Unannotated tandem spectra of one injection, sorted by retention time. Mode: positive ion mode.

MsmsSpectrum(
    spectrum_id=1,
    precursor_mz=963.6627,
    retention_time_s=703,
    peaks=[(963.667,1.00),(962.156,0.20),(961.652,0.15),(309.276,0.09),(310.280,0.05),(960.154,0.05),(960.666,0.03),(959.642,0.02)]
)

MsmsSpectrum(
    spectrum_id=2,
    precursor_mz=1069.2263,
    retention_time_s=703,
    peaks=[(1069.224,1.00),(309.279,0.22),(1066.233,0.08),(1067.726,0.06),(1066.733,0.05),(1067.230,0.05),(1065.718,0.04),(255.232,0.04),(310.284,0.03),(1038.713,0.03)]
)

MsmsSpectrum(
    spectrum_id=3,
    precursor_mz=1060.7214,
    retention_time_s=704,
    peaks=[(1060.723,1.00),(309.278,0.18),(1057.224,0.06),(310.281,0.05),(1056.714,0.05),(1025.199,0.05),(1058.721,0.05),(1024.705,0.04),(1025.698,0.04),(1057.718,0.04)]
)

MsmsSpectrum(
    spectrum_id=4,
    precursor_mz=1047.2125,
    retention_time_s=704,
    peaks=[(1047.212,1.00),(309.278,0.16),(1044.718,0.09),(1044.212,0.08),(1045.221,0.07),(1043.715,0.06),(310.280,0.04),(255.229,0.03),(283.263,0.02),(1012.181,0.02)]
)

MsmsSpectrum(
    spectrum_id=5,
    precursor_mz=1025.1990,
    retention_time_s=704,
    peaks=[(1025.199,1.00),(1023.199,0.22),(1022.703,0.20),(1022.196,0.16),(309.278,0.14),(1021.694,0.14),(310.281,0.04),(283.264,0.03),(255.229,0.03),(942.158,0.02)]
)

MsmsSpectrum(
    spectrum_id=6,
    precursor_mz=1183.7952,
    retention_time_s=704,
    peaks=[(1183.794,1.00),(309.278,0.14),(1118.262,0.08),(1117.755,0.07),(1096.245,0.07),(1118.760,0.06),(1096.750,0.06),(1148.273,0.05),(310.281,0.05),(1104.249,0.04)]
)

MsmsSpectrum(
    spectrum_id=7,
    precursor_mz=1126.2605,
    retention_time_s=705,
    peaks=[(1126.257,1.00),(309.278,0.19),(1096.248,0.15),(1095.743,0.14),(1096.749,0.09),(1124.748,0.05),(1095.240,0.05),(1090.729,0.04),(1094.741,0.03),(1097.244,0.03)]
)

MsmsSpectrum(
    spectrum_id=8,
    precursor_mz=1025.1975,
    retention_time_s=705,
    peaks=[(1025.198,1.00),(1022.702,0.22),(309.281,0.17),(1023.204,0.14),(1022.199,0.12),(1021.699,0.11),(1021.201,0.04),(255.233,0.04),(1023.331,0.03),(283.264,0.02)]
)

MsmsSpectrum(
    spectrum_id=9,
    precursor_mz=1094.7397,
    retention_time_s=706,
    peaks=[(1091.238,1.00),(1091.739,0.76),(1094.740,0.64),(1090.736,0.42),(309.278,0.39),(1092.244,0.36),(1092.743,0.18),(310.282,0.09),(1060.722,0.07),(1061.228,0.06)]
)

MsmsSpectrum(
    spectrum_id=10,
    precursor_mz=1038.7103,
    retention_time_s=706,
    peaks=[(1038.710,1.00),(309.277,0.28),(1034.704,0.14),(1035.211,0.14),(1037.207,0.09),(310.283,0.07),(283.263,0.06),(1036.713,0.06),(1035.707,0.06),(255.232,0.05)]
)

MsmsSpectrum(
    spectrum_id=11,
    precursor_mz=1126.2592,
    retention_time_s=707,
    peaks=[(1126.259,1.00),(309.280,0.18),(1095.745,0.16),(1096.251,0.14),(1096.749,0.08),(1124.741,0.06),(1095.240,0.05),(1097.251,0.04),(1094.735,0.04),(310.283,0.04)]
)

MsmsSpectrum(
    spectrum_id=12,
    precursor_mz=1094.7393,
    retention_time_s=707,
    peaks=[(1091.238,1.00),(1094.739,0.80),(1091.740,0.75),(309.278,0.43),(1090.736,0.40),(1092.241,0.35),(1092.746,0.16),(1060.722,0.11),(310.283,0.10),(1061.227,0.07)]
)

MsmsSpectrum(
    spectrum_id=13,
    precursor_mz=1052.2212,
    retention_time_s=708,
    peaks=[(1052.220,1.00),(1048.215,0.33),(1048.717,0.26),(309.278,0.25),(1050.713,0.11),(1049.228,0.08),(1047.721,0.07),(1049.722,0.06),(310.283,0.05),(1050.203,0.04)]
)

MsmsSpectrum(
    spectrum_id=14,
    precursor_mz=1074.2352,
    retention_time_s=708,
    peaks=[(1074.235,1.00),(1072.724,0.15),(309.279,0.14),(1070.229,0.11),(1070.727,0.09),(1071.233,0.04),(310.281,0.03),(1069.726,0.03),(1071.731,0.03),(1072.232,0.02)]
)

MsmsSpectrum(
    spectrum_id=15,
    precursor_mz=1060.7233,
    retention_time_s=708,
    peaks=[(1060.725,1.00),(309.278,0.20),(1056.724,0.04),(1025.192,0.04),(1024.700,0.04),(1058.726,0.04),(1057.222,0.04),(310.283,0.03),(1025.700,0.03),(255.229,0.02)]
)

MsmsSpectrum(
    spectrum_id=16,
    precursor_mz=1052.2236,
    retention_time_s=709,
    peaks=[(1052.223,1.00),(1048.217,0.36),(1048.719,0.28),(309.280,0.26),(1050.713,0.12),(1049.224,0.09),(1047.720,0.07),(1049.712,0.06),(1050.216,0.06),(310.282,0.05)]
)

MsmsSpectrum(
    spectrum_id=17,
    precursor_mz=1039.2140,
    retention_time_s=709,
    peaks=[(1039.214,1.00),(1037.705,0.79),(309.279,0.31),(1036.716,0.08),(1037.209,0.07),(1035.213,0.05),(255.229,0.04),(310.282,0.04),(283.261,0.04),(1003.185,0.04)]
)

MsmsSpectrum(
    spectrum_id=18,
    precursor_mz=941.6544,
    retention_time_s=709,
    peaks=[(941.656,1.00),(939.647,0.13),(940.138,0.13),(309.281,0.07),(939.760,0.05),(938.149,0.03),(938.639,0.02),(310.280,0.02)]
)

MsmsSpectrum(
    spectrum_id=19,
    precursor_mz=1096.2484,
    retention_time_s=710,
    peaks=[(1096.248,1.00),(1094.739,0.29),(309.278,0.12),(1092.240,0.05),(1092.741,0.04),(310.282,0.03),(1093.247,0.03),(1060.723,0.02),(1060.224,0.02),(1093.747,0.02)]
)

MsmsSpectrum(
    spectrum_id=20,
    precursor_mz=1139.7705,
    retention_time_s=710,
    peaks=[(1139.770,1.00),(309.279,0.12),(1104.245,0.03),(1104.751,0.03),(1103.742,0.03),(310.282,0.02),(1136.269,0.02),(1136.780,0.02),(1135.760,0.02),(1105.250,0.02)]
)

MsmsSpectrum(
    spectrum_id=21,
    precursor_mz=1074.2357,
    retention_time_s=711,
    peaks=[(1074.234,1.00),(1072.728,0.15),(309.278,0.12),(1070.227,0.10),(1070.733,0.08),(1071.233,0.04),(1072.227,0.03),(1069.725,0.03),(1071.727,0.03),(310.283,0.02)]
)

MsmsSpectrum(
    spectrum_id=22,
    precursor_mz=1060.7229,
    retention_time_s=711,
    peaks=[(1060.722,1.00),(309.279,0.19),(1058.717,0.05),(1025.699,0.04),(1057.225,0.04),(1056.719,0.04),(310.282,0.04),(1025.196,0.04),(283.262,0.03),(1024.687,0.03)]
)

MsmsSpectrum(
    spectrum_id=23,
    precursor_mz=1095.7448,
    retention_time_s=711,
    peaks=[(1095.744,1.00),(309.279,0.14),(1091.738,0.08),(1092.240,0.07),(1092.746,0.04),(1060.720,0.03),(310.283,0.03),(1060.225,0.03),(1059.722,0.02),(1093.732,0.02)]
)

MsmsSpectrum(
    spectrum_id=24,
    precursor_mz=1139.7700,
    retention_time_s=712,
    peaks=[(1139.770,1.00),(309.278,0.09),(1104.246,0.04),(1103.744,0.03),(1104.751,0.03),(1074.237,0.02),(1136.272,0.02),(310.284,0.02),(307.263,0.02),(1105.250,0.02)]
)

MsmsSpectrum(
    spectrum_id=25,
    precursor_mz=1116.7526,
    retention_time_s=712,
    peaks=[(1116.750,1.00),(1113.251,0.24),(309.278,0.22),(1113.750,0.18),(1114.255,0.10),(1112.747,0.09),(1082.230,0.07),(1082.734,0.07),(1114.755,0.06),(1081.729,0.05)]
)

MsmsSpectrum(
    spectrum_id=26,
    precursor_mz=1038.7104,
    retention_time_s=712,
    peaks=[(1038.711,1.00),(309.277,0.23),(1034.705,0.13),(1035.205,0.08),(1036.706,0.07),(1036.207,0.06),(1035.709,0.05),(310.281,0.04),(1002.692,0.04),(1003.691,0.03)]
)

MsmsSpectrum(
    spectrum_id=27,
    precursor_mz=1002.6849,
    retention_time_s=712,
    peaks=[(1002.682,1.00),(1000.179,0.31),(1001.179,0.29),(1000.680,0.29),(999.682,0.17),(309.276,0.12),(999.193,0.07),(255.231,0.04),(283.258,0.03),(998.687,0.03)]
)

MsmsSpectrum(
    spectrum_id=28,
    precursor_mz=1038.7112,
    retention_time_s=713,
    peaks=[(1038.708,1.00),(309.279,0.23),(1034.701,0.09),(1036.699,0.07),(1037.207,0.06),(1035.711,0.06),(1035.205,0.05),(310.281,0.04),(255.231,0.04),(281.244,0.03)]
)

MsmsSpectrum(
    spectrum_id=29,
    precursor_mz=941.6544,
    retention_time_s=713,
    peaks=[(941.655,1.00),(940.142,0.17),(939.634,0.16),(309.278,0.08),(939.763,0.07),(938.135,0.05),(938.653,0.03),(939.128,0.03),(877.560,0.03),(808.499,0.03)]
)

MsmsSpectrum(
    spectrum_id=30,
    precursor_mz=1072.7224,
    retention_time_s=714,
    peaks=[(1069.226,1.00),(1069.726,0.76),(1070.229,0.38),(1068.723,0.38),(1072.726,0.34),(309.279,0.26),(1070.730,0.16),(310.282,0.07),(1038.711,0.05),(1039.213,0.04)]
)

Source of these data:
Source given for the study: food metagenome
Acquired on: maXis
Preparation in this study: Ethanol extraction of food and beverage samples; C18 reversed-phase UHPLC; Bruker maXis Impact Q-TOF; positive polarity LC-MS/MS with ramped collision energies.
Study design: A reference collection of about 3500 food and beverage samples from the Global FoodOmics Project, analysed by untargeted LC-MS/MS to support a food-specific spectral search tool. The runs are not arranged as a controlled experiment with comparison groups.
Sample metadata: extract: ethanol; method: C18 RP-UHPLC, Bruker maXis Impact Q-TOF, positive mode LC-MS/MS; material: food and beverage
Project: Global Foodomics dataset 3500
